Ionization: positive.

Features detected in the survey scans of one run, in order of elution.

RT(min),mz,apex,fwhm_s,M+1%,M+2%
15.93,715.206,2.4e1,10,-,-
15.93,520.488,2.3e1,3,-,-
15.93,639.667,1.7e1,6,-,-
15.93,509.493,1.5e1,5,-,-
15.93,157.093,1.4e1,5,-,-
15.93,499.508,1.3e1,3,-,-
15.94,565.569,3.9e1,3,-,-
15.94,603.571,3.1e1,6,-,-
15.94,496.489,3.1e1,8,-,-
15.94,619.612,2.4e1,7,-,-
15.94,656.627,2.2e1,7,-,-
15.95,522.507,4.0e1,9,-,-
15.96,624.656,4.1e1,8,-,-
15.96,579.573,3.2e1,6,-,-
15.96,651.664,2.3e1,7,-,-
15.96,928.249,1.1e1,6,-,-
15.97,141.002,3.7e1,5,-,-
15.97,658.634,3.3e1,5,-,-
15.97,577.560,2.7e1,10,-,-
15.97,663.672,1.7e1,5,-,-
15.97,521.486,1.7e1,4,-,-
15.97,142.994,1.4e1,6,-,-
15.97,751.537,8.1e0,6,-,-
15.97,548.524,4.2e1,4,-,-
15.97,607.610,3.7e1,9,-,-
15.97,146.986,3.4e1,5,-,-
15.97,565.557,3.0e1,9,-,-
15.97,470.487,1.5e1,5,-,-
15.97,102.092,1.3e1,3,-,-
15.97,395.228,9.1e0,5,-,-
15.97,760.793,6.1e0,4,-,-
15.97,240.901,5.1e0,5,-,-
15.98,672.641,3.2e1,6,-,-
15.98,589.565,2.7e1,3,-,-
15.98,643.613,1.9e1,3,-,-
15.98,115.969,1.6e1,6,-,-
15.98,149.031,1.2e1,8,-,-
15.99,555.570,1.9e1,5,-,-
15.99,928.278,1.5e1,4,-,-
15.99,136.022,1.0e1,7,-,-
16.00,519.469,1.4e1,7,-,-
16.00,673.657,1.4e1,5,-,-
16.01,548.521,3.8e1,3,-,-
16.01,484.504,1.3e1,7,-,-
16.01,100.962,1.0e1,7,-,-
16.02,689.695,1.9e1,3,-,-
16.02,699.670,1.9e1,7,-,-
16.02,523.514,1.7e1,4,-,-
16.02,170.102,1.2e1,2,-,-
16.02,596.622,3.9e1,5,-,-
16.02,652.679,2.8e1,7,-,-
16.02,708.752,1.6e1,6,-,-
16.02,105.961,1.3e1,4,-,-
16.02,509.508,1.1e1,2,-,-
16.02,927.273,1.1e1,4,-,-
16.03,539.541,3.0e1,5,-,-
16.03,758.763,8.1e0,6,-,-
16.04,703.672,2.1e1,3,-,-
16.04,641.589,1.8e1,4,-,-
16.04,532.502,1.8e1,8,-,-
16.04,138.979,1.6e1,6,-,-
16.05,605.595,2.5e1,5,-,-
16.05,619.604,2.4e1,5,-,-
16.05,511.512,2.1e1,10,-,-
16.05,489.428,7.1e0,4,-,-
16.06,591.578,3.2e1,3,-,-
16.06,525.530,2.7e1,6,-,-
16.06,633.640,2.6e1,3,-,-
16.06,589.564,2.2e1,3,-,-
16.06,301.152,1.4e1,6,-,-
16.06,500.533,1.1e1,3,-,-
16.06,229.150,1.0e1,4,-,-
16.07,648.668,3.7e1,8,-,-
16.07,551.545,3.3e1,4,-,-
16.07,510.517,3.3e1,8,-,-
16.07,512.536,3.1e1,5,-,-
16.07,535.516,2.2e1,6,-,-
16.07,145.964,2.0e1,6,-,-
16.07,443.338,2.0e1,5,-,-
16.07,456.473,8.1e0,5,-,-
16.08,581.596,3.6e1,11,-,-
16.08,686.667,2.7e1,10,-,-
16.08,661.644,2.2e1,10,-,-
16.08,671.621,1.9e1,3,-,-
16.08,662.660,3.7e1,2,-,-
16.08,664.688,3.6e1,4,-,-
16.08,492.463,2.1e1,5,-,-
16.08,339.354,2.0e1,5,-,-
16.08,715.210,1.8e1,5,-,-
16.08,487.369,8.1e0,5,-,-
16.08,495.471,6.6e0,4,-,-
16.09,565.556,3.4e1,5,-,-
16.09,574.553,2.9e1,5,-,-
16.09,555.579,2.7e1,12,-,-
16.09,612.657,2.4e1,7,-,-
16.09,700.663,2.0e1,6,-,-
16.09,486.515,1.3e1,4,-,-
16.09,928.245,1.0e1,6,-,-
16.10,648.649,4.2e1,6,-,-
16.10,644.621,3.7e1,16,-,-
16.10,702.681,2.6e1,5,-,-
16.10,514.538,2.0e1,7,-,-
16.10,717.672,1.1e1,5,-,-
16.10,468.458,7.1e0,4,-,-
16.11,588.557,4.1e1,9,-,-
16.11,522.516,3.6e1,8,-,-
16.11,602.574,3.5e1,4,-,-
16.11,600.548,3.1e1,5,-,-
16.11,579.580,3.0e1,3,-,-
16.11,560.535,2.8e1,3,-,-
16.11,215.132,1.0e1,5,-,-
16.11,359.233,8.1e0,6,-,-
16.12,656.611,2.1e1,5,-,-
16.12,561.520,1.8e1,3,-,-
16.12,569.477,6.1e0,8,-,-
16.13,223.997,3.5e1,9,-,-
16.13,113.021,2.4e1,5,-,-
16.13,496.493,2.2e1,3,-,-
16.13,643.602,2.2e1,4,-,-
16.13,157.090,1.6e1,3,-,-
16.13,731.742,8.1e0,4,-,-
16.13,607.595,3.9e1,6,-,-
16.13,112.522,2.2e1,7,-,-
16.13,186.991,2.1e1,4,-,-
16.13,651.672,2.0e1,4,-,-
16.13,572.535,2.0e1,5,-,-
16.13,654.599,1.7e1,4,-,-
16.14,662.669,3.7e1,3,-,-
16.14,690.678,3.2e1,4,-,-
16.14,555.571,2.6e1,4,-,-
16.14,628.575,2.6e1,7,-,-
16.14,629.576,2.4e1,5,-,-
16.14,549.523,2.3e1,5,-,-
16.14,542.564,2.2e1,4,-,-
16.14,142.996,1.5e1,4,-,-
16.14,519.470,1.3e1,5,-,-
16.14,742.732,1.2e1,3,-,-
16.14,598.541,1.2e1,5,-,-
16.15,600.557,3.2e1,5,-,-
16.15,102.130,3.1e1,4,-,-
16.15,624.660,3.1e1,2,-,-
16.15,684.650,2.4e1,5,-,-
16.15,631.612,2.2e1,5,-,-
16.15,694.716,1.8e1,3,-,-
16.15,558.509,1.7e1,3,-,-
16.15,507.469,1.2e1,5,-,-
16.16,562.539,3.9e1,10,-,-
16.16,636.644,3.9e1,5,-,-
16.16,537.527,2.9e1,18,-,-
16.16,535.510,1.9e1,5,-,-
16.16,484.497,1.8e1,4,-,-
16.17,540.562,3.9e1,5,-,-
16.17,510.511,3.4e1,7,39,-
16.17,574.544,3.3e1,4,-,-
16.17,591.569,3.0e1,6,-,-
16.17,551.550,2.7e1,6,-,-
16.17,528.564,1.9e1,3,-,-
16.17,170.104,1.4e1,7,-,-
16.17,173.086,9.1e0,3,-,-
16.18,579.572,3.5e1,7,-,-
16.18,243.891,3.4e1,6,-,-
16.18,310.324,2.6e1,4,-,-
16.18,145.960,1.9e1,6,-,-
16.18,927.240,1.6e1,8,-,-
16.18,100.087,7.1e0,6,-,-
16.19,610.633,4.2e1,11,-,-
16.19,639.688,2.7e1,5,-,-
16.19,546.520,2.0e1,8,-,-
16.19,407.348,9.1e0,5,-,-
16.19,512.521,3.8e1,9,-,-
16.19,674.656,2.8e1,14,-,-
16.19,273.172,2.7e1,4,-,-
16.19,666.690,2.6e1,5,-,-
16.19,100.013,1.9e1,4,-,-
16.19,544.500,1.8e1,5,-,-
16.19,142.991,1.7e1,4,-,-
16.19,284.920,1.6e1,9,-,-
16.19,454.448,9.1e0,3,-,-
16.19,764.759,6.1e0,5,-,-
16.20,498.518,2.0e1,3,-,-
16.20,732.757,1.1e1,7,-,-
16.20,734.737,1.1e1,6,-,-
16.21,530.476,1.1e1,6,-,-
16.21,619.448,7.1e0,4,-,-
16.22,688.679,2.9e1,5,-,-
16.22,645.609,2.3e1,4,-,-
16.22,561.519,2.1e1,8,-,-
16.22,528.539,1.5e1,6,-,-
16.22,746.764,8.8e0,4,-,-
16.22,654.338,7.1e0,6,-,-
16.23,588.565,3.3e1,9,-,-
16.23,704.704,2.8e1,7,-,-
16.23,586.541,2.5e1,3,-,-
16.23,539.542,2.4e1,5,-,-
16.23,112.521,1.8e1,5,-,-
16.23,716.719,1.7e1,3,-,-
16.23,101.507,1.0e1,4,-,-
16.23,112.112,7.8e0,3,-,-
16.24,646.633,4.2e1,12,-,-
16.24,630.603,4.1e1,16,-,-
